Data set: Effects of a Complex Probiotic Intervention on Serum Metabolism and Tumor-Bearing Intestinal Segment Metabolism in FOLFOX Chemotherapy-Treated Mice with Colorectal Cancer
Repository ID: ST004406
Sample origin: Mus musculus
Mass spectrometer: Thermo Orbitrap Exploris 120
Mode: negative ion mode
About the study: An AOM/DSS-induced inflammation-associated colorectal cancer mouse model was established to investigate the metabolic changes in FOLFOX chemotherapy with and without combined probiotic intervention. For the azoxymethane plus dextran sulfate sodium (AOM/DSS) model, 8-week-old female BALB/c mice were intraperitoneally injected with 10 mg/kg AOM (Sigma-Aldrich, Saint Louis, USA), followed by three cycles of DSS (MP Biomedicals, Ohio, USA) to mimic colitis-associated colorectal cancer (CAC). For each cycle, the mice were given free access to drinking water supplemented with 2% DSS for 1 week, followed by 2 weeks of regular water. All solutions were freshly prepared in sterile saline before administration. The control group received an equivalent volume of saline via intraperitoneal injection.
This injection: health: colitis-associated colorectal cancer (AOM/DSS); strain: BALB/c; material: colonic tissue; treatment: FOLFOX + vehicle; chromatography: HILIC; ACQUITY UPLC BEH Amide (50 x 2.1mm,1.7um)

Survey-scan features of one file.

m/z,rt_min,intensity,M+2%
94.980,0.18,3.5e6,-
98.949,0.21,3.9e6,-
100.946,0.21,1.3e6,-
465.302,0.22,4.6e7,-
265.147,0.22,2.7e7,-
293.178,0.22,2.7e7,-
117.020,0.22,3.6e6,-
321.209,0.22,2.6e6,-
489.276,0.22,2.6e6,-
550.280,0.22,1.8e6,-
337.204,0.22,1.7e6,-
217.052,0.22,1.4e6,-
473.281,0.22,1.2e6,-
187.041,0.23,9.4e7,1
186.045,0.23,2.4e7,-
339.198,0.23,2.2e7,4
190.051,0.23,2.4e6,-
351.016,0.23,2.2e6,-
213.149,0.23,1.3e6,-
307.157,0.23,1.2e6,-
481.297,0.23,1.2e6,-
353.199,0.23,1.1e6,-
325.183,0.24,2.4e7,4
311.167,0.24,2.4e7,4
297.152,0.24,8.5e6,-
126.904,0.24,2.4e6,-
233.983,0.24,1.3e6,-
212.001,0.26,1.3e8,4
313.077,0.26,4.3e7,14
165.040,0.26,3.5e7,7
303.051,0.26,1.2e7,-
297.046,0.26,9.1e6,-
112.985,0.26,7.1e6,-
149.009,0.26,6.3e6,-
746.165,0.26,5.2e6,52
820.183,0.26,5.0e6,59
296.979,0.26,4.2e6,-
91.022,0.26,3.6e6,-
703.549,0.26,3.5e6,-
894.202,0.26,3.5e6,63
166.040,0.26,3.5e6,-
302.055,0.26,2.8e6,-
298.045,0.26,2.1e6,-
673.147,0.26,1.9e6,-
968.221,0.26,1.8e6,88
299.042,0.26,1.2e6,-
685.538,0.26,1.1e6,-
239.059,0.27,5.7e7,-
223.027,0.27,5.1e7,-
240.057,0.27,7.3e6,-
224.026,0.27,6.7e6,-
241.055,0.27,6.0e6,-
677.533,0.27,5.8e6,-
225.024,0.27,4.9e6,-
675.518,0.27,4.5e6,-
205.159,0.27,3.1e6,-
679.549,0.27,2.8e6,-
309.221,0.27,2.7e6,-
651.518,0.27,2.7e6,-
701.533,0.27,2.5e6,-
217.017,0.27,2.1e6,-
285.221,0.27,2.1e6,-
373.044,0.27,1.3e6,-
415.305,0.28,4.3e7,-
119.976,0.28,3.7e7,4
389.289,0.28,2.2e7,-
413.289,0.28,1.7e7,-
461.289,0.28,8.7e6,-
417.321,0.28,8.0e6,-
211.133,0.28,5.5e6,-
82.954,0.28,4.3e6,-
84.951,0.28,1.4e6,-
301.165,0.28,1.3e6,-
361.185,0.28,1.1e6,-
865.498,0.29,7.3e7,-
841.499,0.29,3.7e7,-
239.128,0.29,2.2e7,-
843.512,0.29,1.9e7,-
869.528,0.29,1.6e7,27
195.138,0.29,1.0e7,-
845.528,0.29,8.9e6,-
263.040,0.29,8.7e6,-
473.216,0.29,7.7e6,-
103.003,0.29,7.7e6,-
158.060,0.29,5.2e6,-
75.008,0.29,4.4e6,-
99.008,0.29,3.3e6,-
446.329,0.29,2.7e6,-
390.194,0.29,1.3e6,-
819.513,0.30,8.8e7,-
817.498,0.30,7.8e7,-
795.514,0.30,4.3e7,28
793.499,0.30,3.5e7,-
823.544,0.30,1.3e7,-
388.251,0.30,8.7e6,-
390.267,0.30,7.7e6,-
225.061,0.30,3.8e6,-
91.058,0.30,3.6e6,-
410.235,0.30,2.2e6,-
144.045,0.30,1.8e6,-
331.263,0.31,2.0e8,-
771.514,0.31,1.0e8,-
769.499,0.31,5.4e7,-
773.529,0.31,5.0e7,13
174.055,0.31,1.7e7,-
357.278,0.31,1.6e7,-
355.262,0.31,1.3e7,-
337.310,0.31,1.2e7,-
360.297,0.31,8.1e6,-
362.235,0.31,7.2e6,-
153.981,0.31,5.2e6,-
429.194,0.31,4.0e6,-
743.483,0.31,3.5e6,-
121.029,0.31,2.3e6,-
171.138,0.31,1.7e6,-
488.339,0.31,1.1e6,-
327.231,0.32,9.5e8,-
303.231,0.32,5.3e8,2
655.470,0.32,1.7e8,28
329.247,0.32,8.4e7,-
187.050,0.32,7.1e7,-
159.056,0.32,4.0e7,-
633.484,0.32,2.4e7,-
609.486,0.32,1.9e7,-
309.278,0.32,1.7e7,-
427.177,0.32,1.6e7,-
250.046,0.32,1.5e7,-
745.499,0.32,9.1e6,-
636.505,0.32,7.1e6,-
748.519,0.32,5.3e6,-
297.242,0.32,5.2e6,-
110.975,0.32,4.8e6,-
169.040,0.32,4.3e6,-
762.505,0.32,3.7e6,21
613.516,0.32,3.7e6,-
363.207,0.32,3.6e6,-
786.504,0.32,3.2e6,-
190.050,0.32,2.4e6,-
276.028,0.32,2.1e6,-
258.023,0.32,1.9e6,-
765.504,0.32,1.7e6,-
740.520,0.32,1.6e6,-
738.507,0.32,1.4e6,-
531.257,0.32,1.4e6,-
311.294,0.32,1.2e6,-
281.247,0.33,3.7e8,2
279.231,0.33,3.1e8,-
283.263,0.33,1.5e8,-
305.247,0.33,6.9e7,2
307.263,0.33,2.7e7,-
301.216,0.33,9.2e6,-
269.247,0.33,5.3e6,-
160.040,0.33,3.1e6,-
295.263,0.33,2.9e6,-
253.216,0.34,2.2e7,-
188.034,0.34,2.0e7,-
537.486,0.34,4.1e6,-
377.235,0.34,4.0e6,-
412.208,0.34,3.3e6,-
375.219,0.34,2.9e6,-
423.219,0.34,2.3e6,-
409.234,0.34,1.9e6,-
361.235,0.34,1.8e6,-
399.219,0.34,1.7e6,-
379.250,0.34,1.6e6,-
335.077,0.34,1.6e6,-
485.274,0.34,1.6e6,-
483.258,0.34,1.5e6,-
388.209,0.34,1.4e6,-
385.234,0.34,1.4e6,-
459.258,0.34,1.1e6,-
255.232,0.36,2.1e8,2
220.060,0.36,4.9e6,-
535.471,0.36,4.2e6,-
241.216,0.36,2.7e6,-
189.066,0.36,2.4e6,-
511.471,0.36,2.0e6,-
251.015,0.37,2.9e7,2
516.258,0.37,1.6e7,-
492.258,0.37,9.8e6,-
227.201,0.37,8.2e6,-
223.996,0.37,5.7e6,38
351.219,0.37,2.4e6,-
520.289,0.37,2.0e6,-
518.273,0.37,1.7e6,-
249.185,0.37,1.7e6,-
263.022,0.37,1.2e6,-
468.258,0.38,7.4e6,-
470.274,0.38,7.1e6,-
444.258,0.38,4.9e6,-
271.227,0.38,3.1e6,-
472.290,0.38,2.7e6,-
445.260,0.38,2.4e6,-
100.004,0.38,1.7e6,-
225.185,0.38,1.6e6,-
337.235,0.38,1.5e6,-
223.169,0.38,1.4e6,-
127.998,0.39,2.2e7,-
343.226,0.39,1.3e7,-
188.019,0.39,9.2e6,-
